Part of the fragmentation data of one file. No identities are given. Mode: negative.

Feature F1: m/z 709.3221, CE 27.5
mz,intensity
61.988,3
65.003,16
83.014,5
107.014,21
109.029,2
125.024,5
131.014,1
134.037,1
135.045,53
136.048,2
151.003,89
152.007,3
175.003,5
193.014,1
287.056,100
288.059,7
709.320,1

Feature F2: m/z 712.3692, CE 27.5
mz,intensity
61.988,100
133.030,4
161.024,11
162.028,1
179.035,1
649.373,20
650.377,6

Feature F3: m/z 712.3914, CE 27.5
mz,intensity
59.014,1
61.988,100
119.050,2
121.029,1
134.037,11
137.024,1
149.061,1
152.011,1
160.016,1
163.040,4
175.040,2
178.026,1
193.050,15
243.065,2
356.125,2
371.149,2
652.404,2
677.319,1

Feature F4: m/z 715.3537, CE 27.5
mz,intensity
57.034,3
59.014,83
71.014,2
71.050,2
87.009,2
96.960,2
113.024,2
133.029,3
135.045,4
161.024,6
161.133,3
163.113,1
179.035,4
207.102,2
223.134,100
224.137,8
267.123,55
268.126,5

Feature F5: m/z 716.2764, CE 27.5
mz,intensity
61.988,100
96.960,1
134.038,1
149.024,1
164.048,1
193.050,1
223.061,2

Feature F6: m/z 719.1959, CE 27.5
mz,intensity
59.014,5
71.014,4
79.957,4
85.029,3
94.981,4
96.960,100
113.024,6
133.029,15
135.045,26
161.024,42
162.028,3
173.045,3
179.035,35
487.143,4
623.197,3
651.191,18
652.195,5
683.222,6

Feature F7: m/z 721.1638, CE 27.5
mz,intensity
79.957,3
96.960,100
161.024,2
623.199,1

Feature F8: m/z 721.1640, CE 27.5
mz,intensity
79.957,3
96.960,100
115.003,1
161.024,1
175.025,2
623.198,1

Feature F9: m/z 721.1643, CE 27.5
mz,intensity
79.957,3
96.960,100
161.024,2
623.195,1

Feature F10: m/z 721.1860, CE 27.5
mz,intensity
78.959,2
79.957,3
96.960,100
113.024,1
461.166,3
623.216,1

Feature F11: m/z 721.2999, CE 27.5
mz,intensity
59.014,13
96.960,4
137.061,16
172.077,4
187.088,2
201.102,2
205.097,4
219.105,2
229.098,13
245.093,3
261.124,10
273.087,3
305.114,3
337.139,2
393.143,2
501.187,100
502.190,16
569.296,3

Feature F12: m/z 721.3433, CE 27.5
mz,intensity
59.014,3
61.988,2
71.014,2
85.029,1
96.960,2
121.029,7
147.045,4
149.024,55
150.028,3
164.048,52
165.051,3
175.003,4
179.071,7
190.027,11
205.050,9
223.061,100
224.064,6
721.343,14

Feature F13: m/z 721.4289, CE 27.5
mz,intensity
70.899,11
88.994,4
255.233,100
256.235,7
310.092,4
389.385,5
430.974,4
532.596,5
589.036,5
721.420,17

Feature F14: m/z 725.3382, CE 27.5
mz,intensity
59.014,3
71.014,2
117.035,6
132.022,3
134.037,92
135.040,4
149.061,8
160.016,12
173.045,2
175.040,12
190.027,4
193.050,100
194.054,6
205.050,3
367.103,3
441.336,3
503.340,2
725.342,18

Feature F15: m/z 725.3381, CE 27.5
mz,intensity
59.014,2
71.014,2
89.039,2
117.035,6
132.021,3
134.037,93
135.040,4
149.061,7
160.016,11
173.045,1
175.040,12
190.027,2
193.050,100
194.054,6
205.051,1
367.103,1
531.282,1
725.340,18

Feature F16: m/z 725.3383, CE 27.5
mz,intensity
59.014,2
61.988,1
71.014,1
89.040,1
101.024,1
117.035,6
132.022,2
134.037,84
135.040,4
149.061,7
160.016,10
175.040,9
193.050,100
194.054,7
337.092,1
503.337,2
531.281,1
725.340,14

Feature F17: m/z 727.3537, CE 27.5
mz,intensity
59.014,3
61.988,10
71.014,2
117.034,7
132.022,3
134.037,94
135.046,9
149.061,8
160.016,10
161.024,5
175.040,10
179.035,5
193.050,100
194.054,7
533.297,3
667.396,3
691.297,6
727.354,22

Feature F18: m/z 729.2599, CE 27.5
mz,intensity
85.030,2
93.035,4
99.045,100
100.048,3
111.045,3
135.045,4
155.035,3
173.045,10
179.035,3
183.101,2
191.056,32
192.060,1
201.113,17
202.116,1
353.087,7
375.069,5
375.165,59
376.169,7

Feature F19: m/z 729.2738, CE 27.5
mz,intensity
59.014,2
71.014,1
78.959,100
96.969,8
133.030,1
161.024,5
162.028,1
249.089,1
267.100,67
268.103,4
281.103,1
341.087,1
342.090,1
343.092,1

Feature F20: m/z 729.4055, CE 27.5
mz,intensity
59.014,4
135.045,1
161.024,1
177.128,3
179.035,1
195.139,100
196.142,7
239.129,100
240.132,7

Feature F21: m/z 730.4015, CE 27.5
mz,intensity
61.988,100

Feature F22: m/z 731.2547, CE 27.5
mz,intensity
61.988,2
153.092,72
154.095,4
197.082,100
198.085,7
353.103,2
395.113,1
533.165,1
731.254,4

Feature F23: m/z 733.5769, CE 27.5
mz,intensity
277.217,4
455.352,100
456.355,17

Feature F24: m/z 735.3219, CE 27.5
mz,intensity
59.014,4
61.988,5
71.014,3
96.960,6
121.029,9
135.045,2
147.045,4
149.024,61
150.027,2
164.048,56
165.051,3
175.003,5
179.071,5
190.027,11
205.050,9
223.061,100
224.064,6
735.322,17

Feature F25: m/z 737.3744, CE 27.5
mz,intensity
59.014,1
61.988,4
70.940,1
71.014,1
81.071,2
96.960,3
99.045,2
105.071,1
113.061,1
161.024,1
161.133,12
205.123,32
206.127,2
249.113,100
250.116,9
685.374,1

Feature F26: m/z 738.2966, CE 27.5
mz,intensity
59.014,3
61.988,44
71.014,3
73.029,1
96.960,3
101.024,2
107.050,2
133.029,13
134.037,8
135.045,100
136.048,4
161.024,47
162.027,2
179.035,60
180.038,3
279.232,3
675.301,94
676.304,22

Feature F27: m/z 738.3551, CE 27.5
mz,intensity
61.988,100

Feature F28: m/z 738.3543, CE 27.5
mz,intensity
61.988,100

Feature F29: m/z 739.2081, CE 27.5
mz,intensity
59.014,5
71.014,2
73.029,2
85.029,6
87.009,1
93.034,3
101.024,2
111.045,1
119.050,2
127.040,2
161.024,2
173.045,2
191.056,100
192.059,4
281.103,3
341.123,5
353.087,15
354.090,2

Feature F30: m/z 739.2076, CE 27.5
mz,intensity
59.014,2
71.014,1
85.029,6
87.008,1
93.035,4
96.960,1
111.045,1
127.040,1
133.030,2
135.045,2
161.024,2
173.045,3
179.034,2
191.056,100
192.059,4
337.093,1
353.087,22
354.090,2

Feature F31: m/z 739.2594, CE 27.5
mz,intensity
119.014,7
121.029,29
135.045,4
147.009,6
149.024,16
164.048,16
175.003,43
190.027,100
191.031,7
205.050,92
206.054,5
223.061,16
356.126,27
357.131,5
367.103,62
368.106,7
371.149,11
739.259,63

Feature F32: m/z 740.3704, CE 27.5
mz,intensity
61.988,100

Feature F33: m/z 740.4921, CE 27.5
mz,intensity
59.014,1
61.988,100
680.504,1
740.492,2

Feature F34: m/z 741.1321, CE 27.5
mz,intensity
99.926,10
116.928,100
117.929,6
161.024,3
623.196,3

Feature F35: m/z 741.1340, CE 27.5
mz,intensity
99.926,10
116.928,100
117.929,6
133.029,2
161.024,5
623.199,4

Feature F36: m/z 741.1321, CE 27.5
mz,intensity
99.926,10
116.928,100
117.929,6
161.024,3
623.196,3

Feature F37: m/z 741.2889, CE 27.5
mz,intensity
59.014,4
61.988,9
71.014,5
85.029,2
89.024,2
101.024,3
116.928,6
117.035,6
132.022,2
134.037,93
135.040,4
149.060,8
160.016,10
175.040,10
193.050,100
194.053,6
705.312,34
706.314,9

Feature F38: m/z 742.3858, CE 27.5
mz,intensity
61.988,100
88.988,2

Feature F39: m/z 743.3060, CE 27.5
mz,intensity
61.988,5
117.034,5
134.037,94
135.040,5
149.024,21
149.061,8
152.011,5
160.016,10
164.048,17
175.040,9
193.050,100
194.053,7
208.037,4
223.061,41
243.066,6
705.312,7
707.326,30
708.329,7

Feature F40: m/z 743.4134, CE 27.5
mz,intensity
61.988,19
78.959,4
134.043,2
152.995,3
255.233,6
277.217,100
278.220,11
279.232,3
358.381,3
447.226,3
463.214,3
743.411,8

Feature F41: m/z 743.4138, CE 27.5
mz,intensity
61.988,100
68.996,22
112.986,37
120.036,15
211.134,19
277.217,24
304.884,15
341.892,16
463.051,16
562.862,18

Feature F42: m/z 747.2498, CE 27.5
mz,intensity
59.014,2
61.988,3
123.081,2
125.097,8
141.092,12
153.092,62
154.095,3
161.024,1
165.054,1
167.071,2
171.102,9
185.082,6
193.050,2
195.066,2
197.082,45
198.085,2
215.092,100
216.095,6

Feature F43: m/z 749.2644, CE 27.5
mz,intensity
59.014,2
61.988,2
96.960,2
133.029,1
134.037,2
135.046,1
150.032,4
153.092,73
154.095,3
161.024,2
165.055,3
175.040,1
193.050,3
195.066,2
197.082,100
198.085,6
235.060,1
749.266,2

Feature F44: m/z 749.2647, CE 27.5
mz,intensity
96.960,1
122.037,1
133.030,1
134.037,4
135.046,1
149.061,1
150.032,7
151.040,2
153.092,73
154.096,4
165.055,8
193.050,4
195.066,3
197.082,100
198.085,6
235.060,2
389.123,7
749.265,5

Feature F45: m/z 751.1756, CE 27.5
mz,intensity
79.957,3
96.960,100
161.024,2

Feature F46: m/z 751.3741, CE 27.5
mz,intensity
59.014,1
71.014,1
72.993,2
75.009,100
89.024,1
277.217,4
397.134,6
398.139,1
415.145,2

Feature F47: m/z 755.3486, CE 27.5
mz,intensity
59.014,3
61.988,11
121.029,10
135.045,6
147.045,4
149.024,62
150.027,3
161.024,5
164.048,57
175.003,5
179.035,4
179.071,5
190.027,12
205.050,11
223.061,100
224.064,6
693.311,4
755.349,19

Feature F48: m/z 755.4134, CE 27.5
mz,intensity
59.014,40
61.988,100
78.959,43
96.960,72
153.173,34
251.234,39
277.216,55
478.064,35
501.884,36
629.672,44
755.406,70

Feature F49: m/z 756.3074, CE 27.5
mz,intensity
59.014,4
61.988,41
71.014,4
85.029,2
96.960,2
101.024,2
117.035,2
133.029,19
134.037,12
135.045,100
136.049,5
161.024,45
162.027,3
179.035,58
180.038,3
193.050,4
693.311,85
694.314,23

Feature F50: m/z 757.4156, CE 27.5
mz,intensity
61.988,1
93.034,1
108.022,1
121.029,4
122.037,2
136.016,75
137.022,2
151.040,96
152.043,4
160.053,1
163.040,1
175.076,1
255.233,2
342.110,5
357.134,100
358.137,11

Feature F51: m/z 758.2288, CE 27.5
mz,intensity
61.988,100
121.029,7
132.022,2
133.029,31
134.038,4
135.045,22
161.024,79
162.028,4
177.056,3
179.035,16
193.050,4
221.046,3
323.077,11
356.126,5
357.132,2
371.149,2
695.233,72
696.237,17

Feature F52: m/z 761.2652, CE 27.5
mz,intensity
59.014,1
61.988,3
82.954,1
96.960,2
134.037,1
153.092,73
154.095,3
193.050,1
197.082,100
198.085,5
269.045,7
383.112,2
563.177,1
761.260,4

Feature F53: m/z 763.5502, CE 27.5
mz,intensity
59.014,4
61.988,6
71.050,4
96.960,11
128.902,3
195.139,8
223.133,6
275.199,6
293.212,100
294.215,12
396.342,3
423.327,6
425.341,23
439.321,12
457.331,47
458.335,7
469.332,69
470.334,10

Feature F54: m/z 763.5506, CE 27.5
mz,intensity
61.988,5
96.960,1
97.066,1
121.102,4
125.097,2
185.118,6
197.118,1
291.196,73
292.199,7
453.336,2
471.347,100
472.351,15

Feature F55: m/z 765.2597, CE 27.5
mz,intensity
61.988,2
96.960,5
134.037,5
141.092,2
149.024,2
150.032,6
153.092,80
154.095,5
165.055,7
193.050,8
195.066,5
197.082,100
198.085,6
215.092,17
307.083,2
341.103,5
389.124,9
747.249,2

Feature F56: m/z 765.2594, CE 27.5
mz,intensity
61.988,2
96.960,5
98.956,2
134.037,5
149.024,2
150.032,6
153.092,77
154.095,4
165.055,7
193.050,8
195.066,5
197.082,100
198.085,5
215.092,15
307.082,2
341.102,5
389.124,8
747.249,2

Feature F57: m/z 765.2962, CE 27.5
mz,intensity
96.960,11
121.029,9
134.037,74
149.024,15
149.061,14
150.032,39
153.092,10
160.016,10
165.055,36
175.040,14
178.027,16
193.050,100
195.066,16
197.082,10
341.102,27
371.113,11
389.124,31
569.223,30

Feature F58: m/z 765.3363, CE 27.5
mz,intensity
61.988,2
68.998,2
69.034,2
79.957,7
96.960,100
101.024,1
110.976,4
111.009,1
121.029,4
129.092,1
139.004,3
149.024,11
259.012,2
377.269,3
527.267,3
571.256,4
603.283,2
765.336,48

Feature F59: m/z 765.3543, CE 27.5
mz,intensity
60.993,17
61.988,3
87.009,2
88.004,2
88.988,100
89.024,23
89.991,1
397.134,2

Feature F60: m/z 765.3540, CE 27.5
mz,intensity
60.993,17
71.014,1
87.009,2
88.004,4
88.988,100
89.024,20
89.991,1
397.135,2

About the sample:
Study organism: Osmanthus fragrans
MS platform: Q Exactive
Study: Reference metabolome of Osmanthus fragrans, several tissues, redundant spectra removed
